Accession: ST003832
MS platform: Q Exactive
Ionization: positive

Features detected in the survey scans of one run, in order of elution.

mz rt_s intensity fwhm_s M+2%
491.109 603 4.5e4 10 -
195.003 605 2.0e5 12 -
230.140 605 1.6e5 203 -
613.095 605 1.1e5 12 -
633.083 605 9.4e4 12 -
181.083 605 9.2e4 15 -
143.045 605 6.7e4 22 -
301.052 605 6.7e4 18 -
216.985 605 6.3e4 6 -
248.170 605 5.2e4 30 -
231.143 605 4.5e4 16 -
611.102 606 2.2e5 10 -
897.061 606 1.4e5 15 -
396.094 606 9.8e4 18 -
184.096 606 7.5e4 12 -
511.117 606 7.2e4 15 -
336.103 606 7.1e4 24 -
490.112 606 7.0e4 10 -
172.061 606 6.5e4 25 -
241.154 606 6.1e4 250 -
350.088 606 6.0e4 21 -
157.080 606 5.6e4 10 -
311.094 606 5.1e4 10 -
292.102 608 1.6e5 16 -
896.863 608 1.2e5 16 -
452.012 608 9.6e4 15 -
136.112 608 7.5e4 123 -
635.077 608 6.9e4 13 -
167.082 608 5.4e4 27 -
130.056 608 5.3e4 9 -
450.018 609 2.7e5 15 -
132.121 609 1.2e5 42 -
232.093 609 1.1e5 22 -
313.143 609 9.6e4 512 -
163.133 609 7.0e4 18 -
130.090 609 6.9e4 16 -
294.081 609 6.6e4 13 -
221.003 609 6.1e4 7 -
322.124 609 5.7e4 33 -
912.163 609 5.7e4 9 -
166.086 609 5.5e4 28 -
491.032 609 5.1e4 18 -
184.047 611 9.0e4 22 -
120.102 611 5.6e4 73 -
309.227 611 5.3e4 112 -
252.107 611 5.2e4 19 -
209.077 611 4.9e4 73 -
173.201 612 1.4e5 175 -
280.102 612 1.1e5 22 -
183.811 612 6.9e4 13 -
164.143 612 6.6e4 15 -
896.961 612 6.5e4 9 -
320.108 614 1.3e5 12 -
755.139 614 1.0e5 13 -
757.135 614 8.9e4 16 -
316.055 614 7.8e4 12 -
814.132 614 6.2e4 15 -
184.338 614 4.8e4 18 -
625.114 615 2.4e5 15 -
405.009 615 1.7e5 15 -
792.151 615 1.5e5 13 -
791.153 615 1.1e5 18 -
756.138 615 1.1e5 16 -
760.583 615 6.5e4 22 -
654.047 615 6.2e4 21 -
356.129 615 5.5e4 18 -
460.110 615 4.5e4 13 -
338.119 617 4.8e5 19 -
139.052 617 3.0e5 12 -
287.087 617 3.0e5 12 -
632.065 617 2.6e5 18 -
422.035 617 2.1e5 16 -
144.066 617 1.9e5 19 -
406.005 617 1.2e5 16 -
617.148 617 9.9e4 15 -
126.055 617 6.6e4 21 -
164.128 617 6.4e4 30 -
320.061 617 6.2e4 18 -
813.134 617 5.0e4 16 -
169.062 617 5.0e4 24 -
646.043 617 4.8e4 10 -
721.505 617 4.7e4 60 -
480.074 617 4.7e4 9 -
138.055 618 4.8e5 15 -
187.073 618 3.5e5 13 -
630.070 618 3.5e5 16 -
626.112 618 3.0e5 13 -
323.108 618 1.7e5 16 -
260.053 618 1.6e5 12 -
423.032 618 1.4e5 13 -
239.148 618 8.2e4 123 -
259.092 618 6.2e4 34 -
615.153 618 5.7e4 13 -
815.130 618 5.6e4 16 -
97.028 618 5.2e4 21 -
340.027 620 5.5e5 37 -
631.067 620 3.8e5 19 -
322.017 620 1.6e5 18 -
653.049 620 9.9e4 18 -
652.052 620 8.6e4 19 -
